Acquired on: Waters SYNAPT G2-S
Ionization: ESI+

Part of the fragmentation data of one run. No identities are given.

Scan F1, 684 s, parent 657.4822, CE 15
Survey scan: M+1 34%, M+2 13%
| m/z | rel. int. |
|---|---|
| 82.9161 | 643 |
| 120.0825 | 254 |
| 121.1214 | 393 |
| 147.9025 | 562 |
| 186.0902 | 228 |
| 271.1297 | 474 |
| 300.3259 | 228 |
| 332.7197 | 406 |
| 381.3771 | 241 |
| 387.1550 | 224 |
| 421.2838 | 321 |
| 430.1215 | 228 |
| 481.7695 | 245 |
| 546.6299 | 275 |
| 589.3857 | 562 |
| 639.2742 | 279 |
| 652.6179 | 436 |
| 657.4781 | 999 |

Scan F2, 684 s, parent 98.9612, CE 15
| m/z | rel. int. |
|---|---|
| 53.5337 | 285 |
| 54.3032 | 999 |

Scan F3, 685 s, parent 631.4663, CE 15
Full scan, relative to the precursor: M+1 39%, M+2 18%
| m/z | rel. int. |
|---|---|
| 151.1131 | 38 |
| 198.9208 | 35 |
| 242.8505 | 47 |
| 264.0542 | 33 |
| 281.0974 | 38 |
| 283.1744 | 61 |
| 416.2564 | 999 |
| 463.2820 | 38 |
| 469.3509 | 69 |
| 480.7030 | 69 |
| 494.2185 | 44 |
| 496.2620 | 39 |
| 537.3389 | 38 |
| 553.7335 | 72 |
| 584.1091 | 46 |
| 614.0206 | 60 |
| 615.5061 | 50 |
| 631.4617 | 231 |

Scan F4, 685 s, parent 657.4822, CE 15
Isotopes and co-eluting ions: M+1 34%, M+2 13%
| m/z | rel. int. |
|---|---|
| 95.0855 | 51 |
| 133.0809 | 53 |
| 191.0276 | 58 |
| 209.0044 | 53 |
| 227.2028 | 100 |
| 319.1905 | 92 |
| 390.9926 | 49 |
| 392.9928 | 55 |
| 404.0220 | 68 |
| 495.2797 | 56 |
| 523.4616 | 81 |
| 562.6473 | 66 |
| 617.0248 | 73 |
| 617.3396 | 999 |
| 637.9487 | 51 |
| 639.2302 | 58 |
| 641.5145 | 100 |
| 657.4798 | 373 |

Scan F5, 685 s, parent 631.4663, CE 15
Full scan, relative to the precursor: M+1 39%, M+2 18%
| m/z | rel. int. |
|---|---|
| 113.0567 | 228 |
| 129.1002 | 171 |
| 205.1228 | 342 |
| 252.2690 | 266 |
| 264.2666 | 999 |
| 265.2686 | 476 |
| 320.1287 | 228 |
| 365.1485 | 190 |
| 397.1587 | 314 |
| 495.1921 | 181 |
| 522.3444 | 247 |
| 537.3191 | 249 |
| 537.3268 | 463 |
| 560.3205 | 200 |
| 566.9852 | 228 |
| 573.2549 | 647 |
| 626.7044 | 352 |
| 631.4720 | 647 |

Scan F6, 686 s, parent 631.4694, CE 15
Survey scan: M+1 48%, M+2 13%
| m/z | rel. int. |
|---|---|
| 113.1541 | 368 |
| 114.8466 | 221 |
| 157.9488 | 278 |
| 296.0673 | 273 |
| 385.1693 | 245 |
| 386.9287 | 236 |
| 416.1586 | 240 |
| 424.4750 | 254 |
| 467.7957 | 476 |
| 469.2951 | 405 |
| 480.5787 | 236 |
| 535.3194 | 231 |
| 537.3297 | 388 |
| 555.9133 | 259 |
| 595.1751 | 231 |
| 614.6101 | 391 |
| 616.3762 | 283 |
| 627.7033 | 999 |

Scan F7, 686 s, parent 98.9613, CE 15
| m/z | rel. int. |
|---|---|
| 66.0110 | 129 |
| 66.1619 | 999 |
| 96.0915 | 88 |

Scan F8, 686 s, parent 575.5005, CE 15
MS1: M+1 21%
| m/z | rel. int. |
|---|---|
| 81.0699 | 40 |
| 93.0705 | 49 |
| 95.0853 | 43 |
| 148.1194 | 97 |
| 313.2736 | 69 |
| 321.1442 | 40 |
| 330.7380 | 57 |
| 405.0155 | 47 |
| 441.1318 | 80 |
| 454.9098 | 35 |
| 464.1626 | 49 |
| 496.0280 | 60 |
| 503.2046 | 57 |
| 536.8827 | 43 |
| 558.4529 | 43 |
| 567.4387 | 68 |
| 569.1099 | 158 |
| 575.5016 | 999 |

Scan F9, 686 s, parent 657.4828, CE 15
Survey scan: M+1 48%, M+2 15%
| m/z | rel. int. |
|---|---|
| 77.0385 | 133 |
| 259.9850 | 193 |
| 270.0930 | 133 |
| 311.2886 | 232 |
| 336.1601 | 120 |
| 369.0255 | 476 |
| 378.1912 | 142 |
| 419.2240 | 137 |
| 479.1836 | 129 |
| 509.4632 | 215 |
| 513.1420 | 124 |
| 531.3924 | 253 |
| 559.3034 | 137 |
| 592.4606 | 129 |
| 626.2699 | 124 |
| 644.9815 | 137 |
| 649.6052 | 124 |
| 657.4844 | 999 |

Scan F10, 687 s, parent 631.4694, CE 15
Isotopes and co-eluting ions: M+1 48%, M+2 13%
| m/z | rel. int. |
|---|---|
| 88.0713 | 428 |
| 124.0754 | 476 |
| 153.0868 | 476 |
| 167.0355 | 380 |
| 192.0387 | 412 |
| 199.1667 | 317 |
| 243.1116 | 856 |
| 246.2338 | 365 |
| 264.2639 | 507 |
| 282.2819 | 365 |
| 283.2814 | 650 |
| 373.7110 | 999 |
| 428.7286 | 412 |
| 492.0302 | 380 |
| 508.8625 | 714 |
| 529.6881 | 539 |
| 616.6393 | 365 |
| 631.4696 | 841 |

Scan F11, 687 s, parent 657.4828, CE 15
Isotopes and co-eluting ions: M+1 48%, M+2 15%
| m/z | rel. int. |
|---|---|
| 170.0588 | 66 |
| 184.0722 | 176 |
| 187.1455 | 111 |
| 227.1996 | 148 |
| 251.1490 | 78 |
| 258.0504 | 102 |
| 320.2010 | 72 |
| 324.1653 | 84 |
| 324.1790 | 114 |
| 468.3726 | 124 |
| 552.1656 | 69 |
| 600.1702 | 999 |
| 639.2745 | 75 |
| 641.3009 | 81 |
| 643.3802 | 72 |
| 643.5407 | 67 |
| 643.5513 | 216 |
| 657.4811 | 545 |

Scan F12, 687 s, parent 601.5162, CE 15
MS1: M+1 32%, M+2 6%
| m/z | rel. int. |
|---|---|
| 95.0846 | 77 |
| 109.1009 | 99 |
| 151.1104 | 125 |
| 170.9649 | 135 |
| 185.1357 | 79 |
| 189.1655 | 116 |
| 192.0478 | 139 |
| 225.1061 | 125 |
| 252.2670 | 118 |
| 263.2402 | 84 |
| 307.2601 | 82 |
| 355.2995 | 101 |
| 373.7688 | 118 |
| 431.9909 | 116 |
| 545.4857 | 88 |
| 555.2842 | 79 |
| 558.6724 | 94 |
| 601.5142 | 999 |
